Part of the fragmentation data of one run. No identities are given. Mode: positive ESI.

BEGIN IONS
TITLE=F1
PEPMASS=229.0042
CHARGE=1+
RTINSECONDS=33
205.9881 999
181.0978 392
211.1172 193
187.9772 106
183.0599 93
229.0049 62
215.9834 50
82.0661 44
212.1117 32
125.0715 29
167.0823 27
95.0865 27
165.1029 26
109.1018 25
183.1130 22
90.9776 21
END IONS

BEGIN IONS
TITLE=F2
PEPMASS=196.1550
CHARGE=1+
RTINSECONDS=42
155.0821 999
178.0865 53
127.0871 49
END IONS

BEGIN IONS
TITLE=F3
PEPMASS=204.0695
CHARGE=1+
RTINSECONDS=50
186.0589 999
204.0664 760
160.0762 176
140.0534 173
157.0560 106
100.0765 77
145.0763 72
114.0922 56
159.0475 51
173.1293 46
168.0482 45
159.1132 43
141.0374 42
99.0269 41
131.1186 41
97.0294 32
163.0030 32
99.0925 28
158.0637 25
126.0380 25
118.0658 23
117.1032 21
END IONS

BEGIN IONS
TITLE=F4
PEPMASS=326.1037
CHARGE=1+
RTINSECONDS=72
275.0923 999
303.0874 610
245.0818 361
285.0766 294
263.0924 284
257.0815 252
293.1030 180
273.0767 145
164.0939 96
291.0873 44
84.9606 40
83.9766 40
227.0711 40
216.0548 33
202.0760 30
321.0983 29
308.1388 26
249.0918 24
241.0143 24
157.0843 24
160.0649 23
88.0764 21
END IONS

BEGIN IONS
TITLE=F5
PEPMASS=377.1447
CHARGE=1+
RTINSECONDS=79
360.1204 999
229.0980 182
300.0989 131
282.0879 79
377.1420 60
334.1402 60
274.1204 47
299.0912 39
228.0911 36
273.1125 36
257.0919 32
260.0798 32
239.0828 27
175.0352 22
210.1113 22
END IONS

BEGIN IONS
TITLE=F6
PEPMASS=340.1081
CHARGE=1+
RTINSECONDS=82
205.0391 999
175.0284 423
164.0938 415
223.0498 400
187.0285 295
269.0706 250
308.1363 211
299.0807 204
287.0811 153
193.0392 144
157.0177 123
317.0922 105
286.9763 87
322.1540 53
304.9867 53
143.0386 52
169.0175 47
272.0992 47
161.0490 37
280.0822 30
290.1249 29
316.9879 27
END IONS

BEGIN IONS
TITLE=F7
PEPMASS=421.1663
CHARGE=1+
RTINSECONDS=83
421.1658 999
353.0765 307
241.0246 112
175.0349 111
201.0319 69
88.9790 39
179.0501 36
219.0419 33
177.0869 31
157.0417 30
219.0187 29
259.2326 28
119.9352 27
163.8221 26
270.1894 25
83.8885 24
END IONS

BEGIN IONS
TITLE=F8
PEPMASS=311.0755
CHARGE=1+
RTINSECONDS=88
311.0753 999
175.0349 457
266.1059 225
145.0242 72
185.0435 28
242.0352 17
265.0990 15
266.1879 10
END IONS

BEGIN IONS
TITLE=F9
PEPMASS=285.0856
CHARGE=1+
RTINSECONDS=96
90.9776 999
110.0721 87
212.1195 39
257.1407 31
217.0959 31
166.0623 24
240.2338 21
END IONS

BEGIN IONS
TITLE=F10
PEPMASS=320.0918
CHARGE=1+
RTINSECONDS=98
297.0768 999
84.9606 644
315.0871 355
279.0669 105
102.9710 71
164.0940 46
302.1026 28
120.9818 24
302.0676 22
90.9773 22
END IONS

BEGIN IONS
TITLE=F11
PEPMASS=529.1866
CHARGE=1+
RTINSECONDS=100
296.0577 999
230.0105 179
278.0470 133
276.0312 100
294.0421 88
END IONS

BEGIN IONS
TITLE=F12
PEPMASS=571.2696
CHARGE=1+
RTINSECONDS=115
173.0553 999
235.0922 926
297.1291 279
249.1079 139
205.0816 117
END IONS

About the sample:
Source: Epicoccum nigrum
MS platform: Q Exactive
Preparation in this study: Crude extracts of 1 L cultures grown for 1 week; analysed on a Q Exactive mass spectrometer.
Sample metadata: time: 1 week; strain: cf0051; material: crude extract of culture; setting: dark
Project: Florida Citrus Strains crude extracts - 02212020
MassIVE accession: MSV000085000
